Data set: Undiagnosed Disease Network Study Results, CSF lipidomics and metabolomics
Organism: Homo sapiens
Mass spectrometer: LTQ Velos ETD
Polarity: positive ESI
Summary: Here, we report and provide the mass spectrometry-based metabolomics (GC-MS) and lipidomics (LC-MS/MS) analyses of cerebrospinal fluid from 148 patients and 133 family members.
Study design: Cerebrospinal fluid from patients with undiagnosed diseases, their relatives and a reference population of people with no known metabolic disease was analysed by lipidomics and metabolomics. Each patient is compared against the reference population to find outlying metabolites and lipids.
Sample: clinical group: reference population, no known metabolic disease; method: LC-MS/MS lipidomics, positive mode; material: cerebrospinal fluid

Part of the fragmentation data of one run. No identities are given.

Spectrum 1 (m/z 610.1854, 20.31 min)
masses = [147.066,149.046,221.085,225.044,239.096,267.000,281.052,285.011,299.063,326.967,344.978,355.071,400.986,415.039,418.997]
heights = [5,13,32,2,8,13,21,20,12,3,3,100,16,10,4]

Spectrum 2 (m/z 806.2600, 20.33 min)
masses = [163.061,179.106,184.074,205.163,207.068,216.086,237.080,238.081,239.076,252.266,264.269,282.283,311.099,313.096,372.425,415.819,485.975,733.201]
heights = [3,3,14,2,3,3,100,26,25,2,17,2,3,3,3,3,2,2]

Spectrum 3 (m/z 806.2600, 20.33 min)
masses = [237.070,238.101,239.047,264.328,626.593,644.638,756.358,757.196]
heights = [11,4,4,4,7,3,13,100]

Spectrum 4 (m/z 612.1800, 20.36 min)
masses = [149.045,221.085,222.086,223.081,239.096,266.999,268.997,281.052,283.050,285.010,287.007,299.062,301.059,355.071,356.072,357.069,402.984,417.035]
heights = [24,41,11,17,10,17,11,19,17,23,18,12,10,61,37,100,21,12]

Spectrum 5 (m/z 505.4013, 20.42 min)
masses = [279.214,281.125,331.280,349.333,364.279,415.483,429.171,443.280,445.281,446.297,447.243,461.486,463.479,487.394,488.290,496.770,497.494,499.726]
heights = [5,6,5,6,15,5,8,6,23,12,49,11,5,54,11,100,23,7]

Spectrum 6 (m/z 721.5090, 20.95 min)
masses = [184.060,197.173,461.108,470.069,475.135,517.348,521.614,575.585,595.692,618.613,633.595,636.128,640.084,661.561,663.244,702.844,703.865,705.448]
heights = [73,40,43,35,68,48,68,34,49,70,44,35,48,52,72,33,100,83]

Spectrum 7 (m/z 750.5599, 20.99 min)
masses = [184.074,185.077,186.078,439.190,551.313,607.398]
heights = [100,22,4,2,4,2]

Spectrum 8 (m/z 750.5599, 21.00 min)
masses = [184.037,185.172,185.995,390.326,440.421,609.615,611.132,625.655,626.602,651.528,663.463,664.769,689.720,691.592,706.764,718.890,732.362,733.987]
heights = [100,12,7,9,3,4,4,14,17,3,29,3,5,6,2,3,4,5]

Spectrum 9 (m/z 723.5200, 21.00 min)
masses = [331.340,470.362,593.430,599.559,607.557,608.578,663.427,664.488,665.445,704.516,705.553,706.591,714.468]
heights = [2,2,3,11,2,4,53,100,3,2,26,25,3]

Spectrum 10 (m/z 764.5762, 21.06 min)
masses = [102.128,184.074,185.077,387.291,504.716,551.338,746.417]
heights = [100,18,5,4,2,2,3]

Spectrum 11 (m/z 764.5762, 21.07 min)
masses = [184.151,378.333,379.403,387.323,404.412,583.574,584.692,602.685,663.553,679.244,680.205,704.649,706.461,728.791,745.959,746.621,747.584,748.558]
heights = [32,73,15,31,44,37,42,17,41,12,14,12,13,27,14,100,64,18]

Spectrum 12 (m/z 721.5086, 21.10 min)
masses = [184.027,185.046,189.202,355.092,403.375,407.288,422.974,432.688,465.555,477.182,535.353,539.351,599.618,636.561,661.562,663.457,675.782,702.791]
heights = [100,26,22,43,26,27,22,18,23,19,25,34,21,25,37,20,18,30]

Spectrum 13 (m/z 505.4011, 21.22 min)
masses = [363.249,385.369,407.320,408.365,417.195,420.208,431.324,443.408,445.316,446.353,447.354,461.380,470.125,486.440,487.456,488.330,496.834,497.485]
heights = [6,5,11,5,8,7,5,5,13,6,39,5,6,5,35,21,100,64]

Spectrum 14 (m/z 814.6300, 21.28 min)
masses = [184.036,185.040,186.091,367.138,430.213,546.242,673.489,691.496,755.531,771.427,796.572,797.609]
heights = [100,30,8,10,2,2,3,4,3,72,6,4]

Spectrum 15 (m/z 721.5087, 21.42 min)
masses = [184.010,184.997,387.091,443.109,581.236,591.256,636.237,639.347,645.445,647.442,661.291,663.382,678.563,684.927,685.720,702.958,703.660,704.601]
heights = [100,10,2,2,2,5,2,2,2,3,13,8,2,2,3,3,10,3]

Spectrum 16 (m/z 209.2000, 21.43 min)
masses = [123.150,124.140,149.010,151.076,153.164,167.056,168.110,173.106,177.183,182.198,191.077]
heights = [3,11,69,8,10,42,3,3,2,60,100]

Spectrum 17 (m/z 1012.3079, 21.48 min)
masses = [149.045,174.113,221.085,223.064,225.045,237.080,266.999,281.052,285.010,299.062,326.140,341.019,355.071,358.944,359.029,501.864,772.438,959.278]
heights = [19,9,17,11,16,76,26,42,32,19,7,55,100,8,31,7,9,8]

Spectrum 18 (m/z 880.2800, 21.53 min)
masses = [163.061,207.069,223.065,237.080,238.081,239.077,311.099,312.100,313.096]
heights = [5,2,4,100,27,23,5,3,2]

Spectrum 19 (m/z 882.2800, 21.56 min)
masses = [163.061,165.058,207.069,223.065,225.061,237.080,238.081,239.077,240.078,241.073,311.099,312.099,313.096]
heights = [5,2,2,4,2,100,48,59,11,4,5,3,5]

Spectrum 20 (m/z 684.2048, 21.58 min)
masses = [147.066,149.046,207.033,221.085,223.065,225.044,239.096,267.000,281.053,285.011,299.063,341.019,355.072,359.030,400.986,418.998,429.091,475.006]
heights = [10,28,11,43,6,24,11,10,19,18,10,100,55,61,15,4,26,7]

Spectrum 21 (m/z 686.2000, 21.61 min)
masses = [149.045,221.085,223.080,225.044,281.052,285.011,341.019,342.019,343.017,355.071,356.072,357.069,359.030,360.031,361.027,402.983,429.090,431.088]
heights = [43,73,20,35,21,20,94,51,100,63,35,61,58,32,64,19,26,48]

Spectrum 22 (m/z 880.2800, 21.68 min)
masses = [163.060,237.080,238.081,239.077,311.099]
heights = [5,100,22,22,6]

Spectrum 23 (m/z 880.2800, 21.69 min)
masses = [237.071,238.141,239.127,830.277,831.275,831.900]
heights = [10,2,3,11,100,3]

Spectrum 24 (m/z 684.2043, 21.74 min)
masses = [147.066,149.045,207.033,221.085,223.064,225.044,239.096,267.000,281.052,285.011,299.063,341.019,355.071,359.030,400.986,429.090,475.006,569.403]
heights = [10,23,8,41,5,21,11,9,20,15,9,100,58,59,17,35,6,9]

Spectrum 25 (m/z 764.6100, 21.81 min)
masses = [184.058,185.028,186.030,640.582]
heights = [100,28,9,2]

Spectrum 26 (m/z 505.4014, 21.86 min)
masses = [110.100,114.045,124.999,133.086,163.016,175.139,186.820,306.261,367.997,446.276,447.291]
heights = [19,18,25,34,46,19,19,18,18,32,100]

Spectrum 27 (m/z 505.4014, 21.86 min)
masses = [237.175,320.108,363.098,371.114,429.324,445.232,446.333,447.318,453.079,469.456,474.797,475.811,487.351,488.381,496.985,498.001]
heights = [2,3,2,4,2,5,10,39,2,2,3,2,22,12,100,4]

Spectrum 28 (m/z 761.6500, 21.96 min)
masses = [184.048,184.983,186.028,742.590,743.562]
heights = [100,19,4,10,8]

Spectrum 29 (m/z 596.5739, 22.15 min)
masses = [153.202,208.251,428.288,451.056,457.112,465.081,505.744,580.036]
heights = [79,76,84,78,79,100,93,73]

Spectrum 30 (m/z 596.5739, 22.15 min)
masses = [325.262,355.301,357.016,383.330,467.418,511.346,522.436,523.504,535.669,537.328,538.459,560.239,564.596,577.729,578.651,579.559,586.908,588.315]
heights = [4,9,4,4,16,6,7,14,7,7,12,5,5,5,18,100,4,8]

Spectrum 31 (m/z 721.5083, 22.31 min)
masses = [99.956,101.101,124.944,167.818,184.074,200.141,283.265,291.005,330.914,374.257,375.782,415.899,614.376,636.511]
heights = [33,24,28,30,100,29,38,29,35,27,27,31,32,30]

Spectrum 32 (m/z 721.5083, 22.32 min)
masses = [184.113,578.489,591.301,636.456,637.171,645.318,647.544,657.566,658.536,660.706,661.633,663.288,665.487,677.778,685.636,702.945,703.614,704.616]
heights = [25,18,31,37,18,18,16,22,16,16,50,57,20,16,26,27,100,59]

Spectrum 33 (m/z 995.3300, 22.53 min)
masses = [551.451,725.651,741.605,742.533,821.695,853.503,902.872,909.616,910.789,934.849,935.726,936.502,956.008,969.940,975.537,977.196,977.838,984.195]
heights = [25,29,100,28,51,21,33,24,45,39,64,45,24,21,55,82,90,21]

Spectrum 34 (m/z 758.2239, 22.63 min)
masses = [147.066,149.046,207.033,221.085,225.044,239.096,267.000,281.052,285.011,299.063,326.967,341.019,344.978,355.071,359.030,415.038,429.090,475.006]
heights = [19,51,10,48,23,13,7,100,10,57,13,72,14,43,44,54,16,7]

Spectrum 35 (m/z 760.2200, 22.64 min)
masses = [147.066,149.045,184.074,221.085,225.044,281.052,282.053,283.050,299.063,300.063,341.019,342.020,343.017,355.071,359.030,415.038,416.039,417.036]
heights = [27,73,43,54,27,100,39,35,58,23,55,34,36,34,34,35,28,32]

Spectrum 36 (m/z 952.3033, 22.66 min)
masses = [237.051,311.113,681.238,892.711,903.211,933.733,934.767]
heights = [12,3,4,3,100,3,3]

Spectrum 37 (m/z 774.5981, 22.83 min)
masses = [184.051,198.049,757.528]
heights = [22,100,2]

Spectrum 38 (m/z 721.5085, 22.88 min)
masses = [123.080,129.024,154.854,184.073,213.104,227.895,313.144,371.164,421.681,481.089,506.214,510.329,562.160,620.125,622.481]
heights = [39,41,37,100,33,40,42,67,39,41,52,37,41,43,45]

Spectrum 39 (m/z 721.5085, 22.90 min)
masses = [405.205,537.387,591.457,636.575,639.170,645.317,647.531,661.525,662.832,663.482,679.740,683.020,685.383,686.474,691.060,702.829,703.626,704.550]
heights = [18,19,24,36,15,17,17,76,15,39,18,16,52,23,15,52,100,23]

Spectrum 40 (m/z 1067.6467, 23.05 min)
masses = [787.334,843.397,899.460,955.522,1011.586]
heights = [17,84,98,100,17]

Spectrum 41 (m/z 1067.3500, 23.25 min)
masses = [547.432,937.426,955.681,1007.756,1009.090,1011.556,1049.809]
heights = [2,3,10,3,5,100,4]

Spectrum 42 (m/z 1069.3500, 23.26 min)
masses = [229.162,619.430,759.424,760.466,784.511,787.644,788.610,835.730,884.838,913.774,928.179,953.942,1012.750,1013.740,1017.017,1033.719,1036.813,1052.126]
heights = [10,10,17,7,9,47,100,17,7,7,17,11,36,58,10,12,17,8]

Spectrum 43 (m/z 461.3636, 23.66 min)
masses = [83.069,85.114,99.058,113.067,141.128,149.065,155.075,167.039,289.062,303.049,307.122,321.151,401.285,403.057,443.169,444.209,452.943,461.359]
heights = [8,37,43,7,82,10,61,3,100,83,34,23,5,4,11,4,5,20]

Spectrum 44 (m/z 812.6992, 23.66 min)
masses = [184.074,198.089,227.201,233.047,266.284,284.295,302.306,348.186,437.903,451.985,566.459,614.618,629.615,632.636,753.584,762.284,794.681,812.711]
heights = [34,10,4,3,10,27,8,3,3,3,4,6,6,100,4,3,7,9]

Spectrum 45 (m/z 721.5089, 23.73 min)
masses = [441.490,465.455,549.884,591.018,601.364,636.337,637.250,647.285,661.667,662.739,663.369,679.512,685.530,694.227,702.861,703.672,704.549,721.503]
heights = [2,2,2,2,2,4,2,4,5,2,6,2,4,2,5,10,7,100]

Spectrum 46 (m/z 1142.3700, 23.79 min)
masses = [346.181,698.926,742.870,792.345,796.627,798.007,857.965,919.742,1002.753,1036.719,1058.889,1060.780,1084.749,1085.725,1104.788,1108.701,1110.836,1133.301]
heights = [27,29,22,20,28,57,29,24,100,34,21,25,96,34,20,40,20,38]

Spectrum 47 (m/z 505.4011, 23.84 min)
masses = [191.116,253.035,263.306,377.270,384.922,407.319,417.004,421.049,429.343,445.066,446.242,447.192,464.357,477.397,487.324,488.344,496.939,498.804]
heights = [3,4,3,4,3,3,4,8,4,19,5,7,5,3,25,15,100,4]

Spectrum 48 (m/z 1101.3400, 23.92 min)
masses = [237.140,756.312,830.200,1051.032,1052.178,1052.863,1083.059]
heights = [4,3,3,7,100,2,4]

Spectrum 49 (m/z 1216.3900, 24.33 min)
masses = [425.332,724.735,896.871,937.633,957.273,980.099,1085.060,1088.793,1116.285,1128.872,1132.397,1153.406,1156.995,1174.189,1180.480,1198.786,1200.432,1207.184]
heights = [57,46,70,64,91,57,88,98,47,52,73,45,62,61,69,100,65,56]

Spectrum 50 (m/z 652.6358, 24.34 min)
masses = [295.270,297.278,309.314,311.379,369.082,492.342,567.344,576.770,583.890,592.562,593.321,594.155,595.021,596.606,611.583,617.273,634.682,635.498]
heights = [10,46,21,56,8,8,8,11,14,14,24,17,16,8,9,10,100,77]

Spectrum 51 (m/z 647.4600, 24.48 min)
masses = [147.118,189.165,291.116,347.179,348.182,385.231,403.242,441.294,442.297,591.400,592.403,647.462]
heights = [1,1,1,4,1,1,1,13,3,3,1,100]

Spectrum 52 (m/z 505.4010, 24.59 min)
masses = [253.069,281.046,309.138,402.326,411.465,417.241,421.126,431.151,445.253,446.050,447.185,448.130,464.236,487.378,488.314,489.130,496.827,497.548]
heights = [19,8,7,6,6,9,5,6,14,9,21,8,6,52,20,6,100,39]

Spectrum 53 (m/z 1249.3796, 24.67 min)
masses = [135.902,163.061,163.944,167.049,207.068,223.065,225.048,237.080,238.081,239.076,302.185,378.347,480.034,493.685,790.183,841.275,1111.922,1190.060]
heights = [3,4,3,3,6,12,3,100,19,8,3,3,4,3,3,3,3,3]

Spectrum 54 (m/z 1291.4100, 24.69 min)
masses = [755.200,827.609,893.686,964.830,1005.130,1038.422,1151.815,1175.872,1187.519,1188.297,1206.206,1230.910,1231.954,1245.903,1272.800,1273.738,1282.725,1288.639]
heights = [20,37,40,33,20,26,23,33,29,21,50,28,23,23,38,100,56,24]

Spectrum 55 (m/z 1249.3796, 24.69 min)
masses = [163.061,207.070,221.085,223.064,237.080,238.080,281.054,299.067,311.100,359.032,626.900]
heights = [5,8,4,11,100,25,3,2,5,2,2]

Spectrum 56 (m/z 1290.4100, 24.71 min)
masses = [522.065,842.346,939.768,955.836,957.170,1007.903,1022.100,1113.636,1121.321,1174.943,1206.050,1212.550,1221.615,1232.337,1255.864,1272.308,1273.187,1282.083]
heights = [27,27,46,60,43,27,31,26,24,40,26,50,28,75,38,100,34,37]

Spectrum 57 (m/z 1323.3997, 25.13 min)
masses = [90.972,91.024,131.953,152.993,163.061,207.070,223.065,225.044,237.080,238.081,239.077,277.730,297.780,405.450,466.392,1030.328,1226.148]
heights = [4,4,4,4,8,7,14,4,100,18,9,4,4,4,4,4,4]

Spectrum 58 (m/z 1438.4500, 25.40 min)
masses = [547.927,777.633,953.556,1077.906,1118.490,1129.963,1305.835,1320.297,1328.730,1352.298,1353.975,1362.479,1391.924,1393.136,1397.256,1401.388,1419.946,1421.095]
heights = [34,36,46,22,26,49,28,54,55,71,67,41,70,69,57,70,100,73]

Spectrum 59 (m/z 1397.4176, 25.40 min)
masses = [127.019,171.125,201.204,207.068,211.270,221.745,223.064,225.042,237.080,238.081,239.078,244.097,299.065,311.094,433.200,493.373,600.020,1350.377]
heights = [3,3,3,8,3,3,18,3,100,16,7,3,3,4,3,3,3,3]

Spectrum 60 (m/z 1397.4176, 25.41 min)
masses = [115.136,132.836,138.924,149.046,163.062,207.069,223.064,225.044,237.080,238.080,299.067,311.100,358.052,447.991,502.849,518.227,781.069,997.600]
heights = [2,3,3,5,5,5,14,4,100,15,4,4,2,2,2,3,3,3]

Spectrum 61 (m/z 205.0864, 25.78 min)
masses = [181.095,205.086]
heights = [14,100]

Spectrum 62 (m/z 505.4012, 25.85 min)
masses = [252.931,345.099,361.225,385.290,387.254,389.290,393.212,420.145,421.126,445.283,446.315,447.191,448.199,464.337,469.487,487.315,488.393,497.027]
heights = [17,4,6,5,5,8,5,9,5,11,5,11,6,4,8,37,16,100]

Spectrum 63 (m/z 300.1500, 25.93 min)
masses = [129.084,132.009,137.110,147.135,168.099,185.875,226.103,232.100,240.124,242.287,245.091,256.197,257.968,263.902,272.044,281.313,282.331,283.221]
heights = [10,9,10,8,16,9,9,14,22,21,39,11,30,10,12,8,87,100]

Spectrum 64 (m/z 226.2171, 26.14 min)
masses = [100.122,123.141,126.147,127.164,128.162,140.147,141.123,150.172,165.094,166.101,167.206,168.202,169.157,180.192,185.098,191.185,208.117,209.104]
heights = [100,23,5,4,3,14,65,11,2,96,62,31,13,6,3,3,30,11]

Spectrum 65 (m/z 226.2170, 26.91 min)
masses = [86.098,123.143,126.101,138.144,140.178,141.152,142.131,144.128,150.169,154.170,155.132,166.197,167.134,168.216,169.219,184.221,208.047,209.104]
heights = [100,21,5,3,15,74,5,2,13,4,8,76,42,29,8,6,26,11]

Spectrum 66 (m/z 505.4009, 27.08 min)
masses = [253.136,269.131,281.069,355.882,379.322,384.251,393.315,441.856,445.219,446.173,447.298,469.347,486.890,487.663,488.306,495.474,496.223,496.920]
heights = [20,3,4,4,4,4,3,3,13,5,9,6,8,34,100,3,5,42]

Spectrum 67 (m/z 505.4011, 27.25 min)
masses = [253.015,254.048,268.909,354.859,373.370,379.103,393.388,411.187,445.199,447.113,448.229,462.421,469.267,477.079,487.480,488.456,496.836,497.447]
heights = [47,9,8,7,7,11,7,9,27,35,8,7,16,8,64,44,100,43]

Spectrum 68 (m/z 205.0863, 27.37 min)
masses = [114.063,205.087]
heights = [28,100]

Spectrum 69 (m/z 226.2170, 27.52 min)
masses = [86.117,99.075,100.125,123.078,127.160,140.073,141.104,150.127,166.147,167.168,168.195,169.200,180.116,184.177,185.078,208.178,209.154,226.214]
heights = [73,3,100,20,8,12,57,8,69,39,30,9,5,8,3,39,10,95]

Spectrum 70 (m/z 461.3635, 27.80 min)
masses = [83.075,85.097,99.068,113.107,141.078,149.031,155.135,167.039,289.087,303.127,307.186,321.163,401.219,403.205,443.372,452.971]
heights = [9,36,38,7,75,9,52,2,100,82,39,30,4,5,7,3]

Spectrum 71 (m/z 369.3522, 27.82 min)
masses = [135.093,147.128,149.120,161.124,175.124,189.140,203.138,215.153,217.219,219.170,229.162,233.219,243.175,247.214,257.168,259.227,273.226,287.282]
heights = [61,45,33,76,41,51,54,42,24,30,35,67,100,30,60,55,40,68]

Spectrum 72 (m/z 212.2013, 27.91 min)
masses = [72.097,108.078,112.139,122.139,123.138,124.145,126.138,128.143,136.112,137.115,140.178,152.163,153.104,154.199,166.101,169.191,193.121,195.205]
heights = [100,4,4,5,23,10,25,3,8,4,11,60,22,28,4,11,3,19]

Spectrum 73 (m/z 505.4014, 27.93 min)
masses = [197.127,199.136,252.996,371.276,375.170,393.078,417.306,420.654,443.268,445.277,446.170,447.308,462.385,487.395,488.156,496.811,497.524,505.408]
heights = [4,6,7,5,9,8,12,5,6,6,5,20,7,32,23,49,29,100]

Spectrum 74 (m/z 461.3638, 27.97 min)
masses = [83.108,85.100,99.099,113.141,141.119,148.979,155.117,167.100,289.082,301.780,303.106,307.157,321.198,403.042,443.360,452.826]
heights = [8,37,44,7,99,10,61,3,100,3,84,35,28,5,5,6]
